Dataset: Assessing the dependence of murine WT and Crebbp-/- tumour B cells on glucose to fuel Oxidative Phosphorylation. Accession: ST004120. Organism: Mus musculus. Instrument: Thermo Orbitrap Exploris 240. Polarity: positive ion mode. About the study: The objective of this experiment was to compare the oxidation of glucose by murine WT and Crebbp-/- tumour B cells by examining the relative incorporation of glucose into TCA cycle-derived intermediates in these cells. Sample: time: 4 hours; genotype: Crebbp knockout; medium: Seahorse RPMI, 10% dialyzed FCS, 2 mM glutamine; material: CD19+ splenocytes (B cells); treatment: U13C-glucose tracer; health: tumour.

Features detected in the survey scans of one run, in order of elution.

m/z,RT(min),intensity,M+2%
90.283,1.21,1.2e5,-
702.214,1.22,7.4e5,-
879.572,1.22,6.1e5,-
662.573,1.22,3.6e5,-
599.504,1.22,2.4e5,-
83.394,1.22,2.3e5,-
734.498,1.22,2.2e5,-
88.062,1.22,2.0e5,-
83.281,1.22,1.7e5,-
526.362,1.24,7.2e5,-
670.468,1.24,6.7e5,-
776.233,1.24,5.8e5,47
89.730,1.24,4.7e5,-
684.204,1.24,4.7e5,-
83.170,1.24,4.4e5,-
818.569,1.24,4.1e5,-
772.528,1.24,4.0e5,-
612.183,1.24,3.5e5,-
263.684,1.24,3.5e5,-
72.815,1.24,3.2e5,-
85.395,1.24,3.0e5,-
84.947,1.24,3.0e5,-
850.251,1.24,2.9e5,82
384.582,1.24,1.9e5,-
536.504,1.24,1.7e5,-
87.838,1.24,1.7e5,-
86.285,1.24,1.7e5,-
536.166,1.25,1.1e6,-
531.275,1.25,1.0e6,-
351.243,1.25,9.9e5,-
72.704,1.25,9.8e5,-
463.131,1.25,8.3e5,-
860.617,1.25,7.2e5,-
425.775,1.25,6.5e5,-
70.927,1.25,6.4e5,-
538.520,1.25,6.2e5,-
856.586,1.25,6.1e5,-
698.500,1.25,4.6e5,-
84.733,1.25,4.3e5,-
685.204,1.25,3.5e5,-
